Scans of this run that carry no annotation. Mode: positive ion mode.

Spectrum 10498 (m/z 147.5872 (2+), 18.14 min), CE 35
73.064|25
82.053|94
84.081|100
110.072|37
111.079|23
118.063|65
130.086|48
133.590|32
147.587|84
235.119|29

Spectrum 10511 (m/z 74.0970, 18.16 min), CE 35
55.883|1
56.050|2
62.193|1
62.232|1
63.227|1
64.736|1
67.382|1
70.015|1
70.038|1
74.097|100

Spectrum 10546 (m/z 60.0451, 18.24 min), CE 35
54.044|5
54.052|6
60.045|100

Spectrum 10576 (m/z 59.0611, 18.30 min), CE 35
59.035|1
59.061|100
59.087|1

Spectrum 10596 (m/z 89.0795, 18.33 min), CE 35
69.899|6
70.066|45
72.045|42
72.081|45
89.080|100

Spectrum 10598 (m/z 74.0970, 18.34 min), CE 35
56.050|4
59.873|1
61.996|1
64.604|1
64.683|1
64.696|1
67.168|1
74.097|100

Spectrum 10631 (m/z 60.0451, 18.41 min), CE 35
54.048|5
60.045|100

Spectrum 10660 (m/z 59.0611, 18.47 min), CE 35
59.061|100

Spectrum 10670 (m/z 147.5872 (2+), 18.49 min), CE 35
73.064|12
82.053|44
84.081|100
104.066|14
110.071|13
118.063|25
130.086|43
133.590|16
147.587|44
235.119|10

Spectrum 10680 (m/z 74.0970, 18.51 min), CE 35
50.238|1
52.063|1
55.902|1
55.938|1
56.050|3
63.127|1
63.422|1
65.071|1
65.094|1
74.097|100

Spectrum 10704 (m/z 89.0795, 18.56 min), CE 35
70.066|59
71.069|7
72.045|65
72.081|70
89.080|100

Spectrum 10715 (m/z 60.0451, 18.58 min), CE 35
53.989|6
60.045|100

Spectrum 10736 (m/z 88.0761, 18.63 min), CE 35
70.066|9
72.045|1
88.076|100

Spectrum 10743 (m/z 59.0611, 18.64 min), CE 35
59.029|1
59.035|1
59.061|100
59.086|1
59.088|1

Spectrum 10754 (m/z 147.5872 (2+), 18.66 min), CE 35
70.066|6
73.064|8
82.053|23
84.081|100
104.066|5
110.072|13
118.063|11
130.086|56
133.590|11
147.587|24

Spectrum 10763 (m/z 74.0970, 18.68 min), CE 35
54.005|1
56.050|1
57.034|1
57.898|1
57.981|1
58.003|1
58.015|1
60.225|1
62.803|1
74.097|100

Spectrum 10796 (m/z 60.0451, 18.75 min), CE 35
53.991|6
56.021|5
56.080|5
60.045|100

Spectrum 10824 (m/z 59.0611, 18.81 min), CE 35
59.061|100

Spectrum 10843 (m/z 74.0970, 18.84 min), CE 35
53.188|1
56.015|1
56.050|2
58.126|1
58.141|1
60.366|1
61.706|1
65.133|1
70.605|1
74.097|100

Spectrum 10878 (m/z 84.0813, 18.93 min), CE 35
56.050|15
61.964|3
63.021|3
68.025|6
84.081|100

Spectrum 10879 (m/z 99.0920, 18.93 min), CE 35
58.029|66
69.034|46
79.029|8
82.066|47
99.092|100

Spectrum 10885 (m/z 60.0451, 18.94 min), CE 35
59.061|100
59.923|1
60.045|9
60.056|9
60.058|1
60.064|4
60.082|1

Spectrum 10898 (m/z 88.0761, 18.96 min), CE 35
56.049|1
57.010|1
70.066|7
72.045|1
88.076|100

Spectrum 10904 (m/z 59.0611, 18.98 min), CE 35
57.932|1
59.035|1
59.061|100
59.086|1

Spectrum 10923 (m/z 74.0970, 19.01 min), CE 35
52.158|1
56.050|3
56.829|1
57.924|1
57.977|1
60.046|1
60.132|2
63.024|1
66.732|1
74.097|100

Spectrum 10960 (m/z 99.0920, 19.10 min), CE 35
58.029|72
61.956|8
69.034|47
82.066|52
99.092|100

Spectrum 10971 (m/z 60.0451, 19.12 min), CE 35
59.036|1
59.061|100
59.087|1
60.045|11
60.056|8
60.064|4
60.081|2

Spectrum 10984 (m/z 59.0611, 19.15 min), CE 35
59.036|1
59.061|100
59.087|1

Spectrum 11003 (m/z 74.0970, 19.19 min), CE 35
53.587|1
53.599|1
56.050|2
57.615|1
57.617|1
59.673|1
59.893|1
62.117|1
62.132|1
74.097|100

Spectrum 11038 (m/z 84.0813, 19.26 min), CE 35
56.050|14
56.076|4
65.088|4
68.025|7
71.878|4
84.081|100

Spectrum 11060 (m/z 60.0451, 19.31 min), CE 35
59.061|100
60.045|12
60.056|10
60.058|2
60.064|4
60.082|2

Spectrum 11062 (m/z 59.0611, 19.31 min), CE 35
59.035|1
59.061|100

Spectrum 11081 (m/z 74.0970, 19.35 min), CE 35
53.824|1
53.826|1
55.854|1
56.050|3
57.927|1
60.091|1
61.334|1
62.424|1
69.136|1
74.097|100

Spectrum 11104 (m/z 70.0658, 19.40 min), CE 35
53.356|2
59.829|2
59.897|3
60.073|3
64.493|2
64.764|2
70.066|100

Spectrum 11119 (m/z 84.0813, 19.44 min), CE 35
56.050|14
59.909|4
66.043|4
68.025|10
84.081|100

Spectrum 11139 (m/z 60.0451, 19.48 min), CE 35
59.061|100
60.045|12
60.056|8
60.064|3
60.082|2

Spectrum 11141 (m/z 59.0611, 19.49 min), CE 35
59.061|100

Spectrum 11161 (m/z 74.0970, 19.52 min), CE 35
55.833|2
56.050|3
57.905|1
57.920|1
60.152|1
62.399|1
62.408|1
62.410|1
67.624|1
74.097|100

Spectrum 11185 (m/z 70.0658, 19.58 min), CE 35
55.847|2
55.894|3
56.971|2
57.926|2
60.146|3
62.498|2
62.919|2
64.905|2
65.008|2
70.066|100

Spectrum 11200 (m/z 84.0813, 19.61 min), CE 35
56.050|20
84.081|100

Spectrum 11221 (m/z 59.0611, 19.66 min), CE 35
59.061|100

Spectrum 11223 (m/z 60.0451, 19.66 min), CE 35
54.946|5
60.045|100

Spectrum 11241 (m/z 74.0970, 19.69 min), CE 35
52.414|1
52.822|1
53.448|1
56.050|3
57.808|1
60.025|1
60.094|1
62.187|1
67.620|1
74.097|100

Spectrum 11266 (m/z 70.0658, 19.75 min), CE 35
57.678|2
59.839|2
59.877|2
60.886|2
62.203|3
64.661|2
64.666|2
64.668|2
64.728|2
70.066|100

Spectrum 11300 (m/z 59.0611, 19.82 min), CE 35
59.030|1
59.061|100

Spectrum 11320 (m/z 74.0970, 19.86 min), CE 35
52.549|1
53.779|1
55.753|1
56.050|2
59.938|1
60.092|1
62.407|1
67.120|1
70.287|1
74.097|100

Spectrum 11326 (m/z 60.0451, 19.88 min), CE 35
59.061|100
59.934|1
60.045|12
60.056|9
60.065|4
60.082|2

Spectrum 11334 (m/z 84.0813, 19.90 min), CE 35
50.936|4
56.050|14
60.012|5
68.025|5
70.104|5
71.930|5
74.068|5
75.944|4
84.081|100

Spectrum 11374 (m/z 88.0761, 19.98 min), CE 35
64.910|1
65.001|1
70.066|7
72.081|1
88.076|100

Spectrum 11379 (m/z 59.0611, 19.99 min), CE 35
57.900|1
59.061|100
59.087|1

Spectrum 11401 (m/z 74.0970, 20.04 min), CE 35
55.767|1
55.887|1
56.050|3
60.088|1
60.163|1
60.173|1
67.627|1
68.737|1
70.443|1
74.097|100

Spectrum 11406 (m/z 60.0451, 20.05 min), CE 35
55.907|6
57.907|5
57.911|4
57.998|5
60.045|100

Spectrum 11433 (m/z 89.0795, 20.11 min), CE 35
70.066|49
71.069|11
72.045|37
72.081|59
89.080|100

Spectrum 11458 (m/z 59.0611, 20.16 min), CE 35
53.929|1
53.933|1
59.061|100

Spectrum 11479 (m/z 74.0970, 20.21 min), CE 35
56.050|1
70.030|1
70.066|1
70.109|1
70.952|1
74.097|100

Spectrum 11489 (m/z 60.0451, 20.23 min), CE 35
59.061|100
60.045|13
60.056|10
60.058|2
60.065|4
60.082|2

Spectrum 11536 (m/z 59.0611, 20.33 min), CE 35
59.035|1
59.061|100
59.086|1

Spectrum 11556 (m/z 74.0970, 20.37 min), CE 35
56.050|3
60.230|1
62.564|1
64.996|1
67.653|1
70.331|1
70.443|1
70.467|1
70.507|1
74.097|100

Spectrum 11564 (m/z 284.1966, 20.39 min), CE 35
62.927|44
144.092|35
193.133|61
209.128|39
221.129|54
239.139|100
247.237|37

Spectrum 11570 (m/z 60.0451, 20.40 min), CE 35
59.061|100
59.956|1
60.045|15
60.056|10
60.065|5
60.081|2

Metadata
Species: Bacteroides thetaiotaomicron
Acquired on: Thermo Q-Exactive HF
Study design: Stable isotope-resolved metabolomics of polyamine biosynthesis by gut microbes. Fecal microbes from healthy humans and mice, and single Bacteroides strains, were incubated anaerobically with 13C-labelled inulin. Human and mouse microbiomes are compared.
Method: HILIC-HRMS
Treatment: 13C-labelled inulin tracer
Strain: ATCC 29148
Time: 24 h
Material: microbial cells
Data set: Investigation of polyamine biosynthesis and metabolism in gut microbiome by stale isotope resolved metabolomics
